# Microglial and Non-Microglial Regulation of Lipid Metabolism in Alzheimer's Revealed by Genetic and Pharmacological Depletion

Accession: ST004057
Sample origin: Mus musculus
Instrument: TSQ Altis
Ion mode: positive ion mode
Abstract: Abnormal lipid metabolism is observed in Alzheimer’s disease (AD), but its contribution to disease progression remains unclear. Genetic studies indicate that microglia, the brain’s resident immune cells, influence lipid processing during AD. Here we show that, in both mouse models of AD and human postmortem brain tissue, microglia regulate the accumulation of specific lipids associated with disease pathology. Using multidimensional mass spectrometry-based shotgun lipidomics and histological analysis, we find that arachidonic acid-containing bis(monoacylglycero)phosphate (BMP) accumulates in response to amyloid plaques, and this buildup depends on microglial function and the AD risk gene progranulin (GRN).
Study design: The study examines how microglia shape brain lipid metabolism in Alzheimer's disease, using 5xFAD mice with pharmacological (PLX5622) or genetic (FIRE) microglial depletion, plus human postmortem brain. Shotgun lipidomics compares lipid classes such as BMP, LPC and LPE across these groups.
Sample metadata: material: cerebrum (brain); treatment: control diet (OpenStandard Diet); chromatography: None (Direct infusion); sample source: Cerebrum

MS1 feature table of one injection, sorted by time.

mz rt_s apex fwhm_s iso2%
936.1 54 2.7e5 291 -
996.3 54 2.7e5 262 -
895.1 54 2.6e5 266 -
869.4 54 2.6e5 13 -
919.6 54 2.6e5 28 -
702.8 54 2.5e5 260 -
864.0 54 2.4e5 6 -
748.9 55 4.2e5 271 -
531.4 55 3.3e5 37 -
872.6 55 3.0e5 6 -
931.4 55 3.0e5 251 -
990.5 55 2.5e5 255 -
993.1 55 2.3e5 262 -
659.2 56 4.3e5 249 -
911.9 56 3.5e5 26 -
904.5 56 3.4e5 19 -
923.7 56 3.3e5 282 -
969.8 56 3.2e5 333 -
927.9 56 3.0e5 9 -
917.5 56 3.0e5 262 -
921.3 56 2.7e5 255 -
935.3 56 2.5e5 279 -
550.3 56 2.3e5 20 -
505.3 57 1.2e6 4 -
749.6 57 4.8e5 279 -
673.3 57 4.6e5 322 -
715.3 57 3.4e5 8 -
902.1 57 2.6e5 259 -
925.7 57 2.6e5 292 -
551.5 57 2.5e5 9 -
882.9 57 2.5e5 261 -
561.1 57 2.2e5 11 -
943.3 58 2.4e5 247 -
963.5 59 2.6e5 259 -
862.6 59 2.5e5 255 -
652.2 60 3.0e5 251 -
747.4 301 7.8e5 302 -
886.4 301 4.4e5 247 -
730.3 301 3.6e5 248 -
982.4 301 3.1e5 252 -
884.4 301 2.7e5 263 -
872.0 301 2.6e5 255 -
976.3 301 2.5e5 284 -
906.8 301 2.4e5 261 -
971.4 301 2.2e5 250 -
827.9 302 4.3e5 248 -
954.7 302 2.9e5 273 -
863.7 302 2.9e5 274 -
864.8 302 2.7e5 252 -
995.5 302 2.2e5 280 -
914.1 303 3.7e5 249 -
944.0 303 3.1e5 290 -
926.8 303 3.1e5 276 -
665.6 303 3.0e5 253 -
728.7 303 2.5e5 295 -
950.1 303 2.4e5 250 -
895.5 304 3.2e5 20 -
922.6 304 3.0e5 276 -
931.8 304 2.7e5 300 -
867.7 304 2.7e5 289 -
957.8 304 2.5e5 280 -
903.2 304 2.4e5 282 -
887.3 304 2.4e5 247 -
964.2 304 2.3e5 292 -
981.1 305 2.3e5 252 -
831.3 305 2.7e5 6 -
751.0 306 2.8e5 255 -
993.9 306 2.5e5 21 -
950.9 307 2.4e5 251 -
670.4 308 4.3e5 258 -
992.7 308 2.2e5 259 -
947.3 309 2.8e5 285 -
929.9 309 2.6e5 7 -
715.9 310 4.3e5 6 -
621.1 310 3.1e5 18 -
906.6 310 2.8e5 19 -
930.9 310 2.6e5 260 -
867.5 310 2.5e5 16 -
874.7 310 2.5e5 10 -
985.9 310 2.3e5 9 -
934.6 310 2.3e5 288 -
909.5 310 2.3e5 262 -
897.9 311 3.4e5 11 -
889.2 311 3.2e5 8 -
923.6 311 2.7e5 9 -
728.5 311 2.4e5 277 -
860.3 311 2.4e5 6 -
643.8 311 2.3e5 6 -
899.3 312 3.5e5 9 -
900.3 312 3.3e5 22 -
920.0 312 2.5e5 7 -
712.3 312 2.3e5 10 -
966.9 313 3.5e5 6 -
876.0 313 3.5e5 29 -
857.9 313 3.4e5 9 -
968.4 313 2.6e5 12 -
949.7 313 2.4e5 30 -
967.5 313 2.4e5 14 -
658.7 313 2.3e5 11 -
623.4 313 4.7e5 258 -
927.3 313 3.6e5 10 -
938.0 313 2.4e5 267 -
879.8 314 3.9e5 16 -
880.7 314 3.7e5 6 -
844.2 314 3.0e5 6 -
890.7 314 2.6e5 262 -
670.6 314 2.6e5 3 -
868.6 315 3.6e5 10 -
689.2 315 3.1e5 8 -
908.8 315 2.9e5 14 -
675.9 315 2.4e5 5 -
908.3 315 2.4e5 14 -
878.8 315 2.4e5 6 -
939.6 316 4.0e5 8 -
851.9 316 2.6e5 6 -
961.9 316 2.5e5 272 -
996.3 316 2.3e5 10 -
948.9 316 2.2e5 13 -
886.1 317 3.5e5 26 -
877.2 317 3.1e5 34 -
673.7 317 2.9e5 9 -
902.0 317 2.8e5 17 -
981.6 317 2.8e5 9 -
961.5 317 2.6e5 41 -
998.2 317 2.6e5 17 -
952.4 317 2.5e5 11 -
893.5 317 2.4e5 13 -
748.1 317 3.6e5 9 -
825.8 317 3.2e5 21 -
926.0 317 2.9e5 41 -
942.3 317 2.8e5 5 -
939.0 317 2.4e5 264 -
999.0 318 4.5e5 15 -
654.5 318 4.2e5 12 -
883.5 318 4.1e5 29 -
881.9 318 3.8e5 10 -
685.6 318 2.8e5 269 -
993.5 318 2.6e5 14 -
990.8 318 2.3e5 6 -
851.1 319 3.4e5 14 -
895.9 319 2.9e5 30 -
873.6 319 2.9e5 275 -
676.9 319 2.5e5 17 -
707.1 319 2.3e5 10 -
975.1 319 2.3e5 14 -
714.8 319 2.3e5 11 -
661.3 320 4.7e5 4 -
727.9 320 3.1e5 14 -
931.2 320 2.8e5 23 -
922.6 320 2.7e5 18 -
983.2 321 2.7e5 22 -
903.2 321 2.6e5 5 -
936.5 321 2.5e5 25 -
923.7 321 2.5e5 14 -
656.5 321 2.4e5 14 -
947.7 321 3.6e5 77 -
871.3 321 3.1e5 6 -
643.1 321 2.8e5 14 -
951.4 321 2.7e5 280 -
955.3 321 2.7e5 11 -
945.6 321 2.4e5 269 -
953.3 321 2.4e5 16 -
710.2 322 4.4e5 15 -
911.8 322 4.3e5 22 -
866.1 322 3.1e5 7 -
971.1 322 2.9e5 7 -
972.5 322 2.6e5 8 -
905.4 322 2.4e5 18 -
863.2 322 2.3e5 6 -
882.9 323 5.5e5 2 -
968.7 323 3.3e5 21 -
657.3 323 3.1e5 283 -
863.9 323 2.5e5 7 -
955.9 323 2.5e5 298 -
925.1 323 2.4e5 12 -
928.4 323 2.3e5 273 -
959.8 324 3.5e5 21 -
937.7 324 3.3e5 17 -
884.4 324 3.2e5 10 -
937.1 324 2.7e5 6 -
967.4 324 2.5e5 14 -
651.3 324 2.5e5 6 -
890.0 324 2.5e5 10 -
930.2 324 2.5e5 17 -
655.3 324 2.3e5 10 -
980.8 325 2.9e5 28 -
934.8 325 2.8e5 38 -
869.4 325 2.7e5 10 -
938.3 325 2.7e5 14 -
690.5 325 4.7e5 8 -
963.0 325 2.9e5 35 -
941.8 326 5.2e5 22 -
943.7 326 3.8e5 22 -
864.6 326 3.5e5 26 -
872.2 326 2.7e5 15 -
907.8 326 2.5e5 21 -
986.0 326 2.4e5 16 -
958.7 326 2.4e5 307 -
948.4 326 2.2e5 10 -
745.8 327 4.4e5 11 -
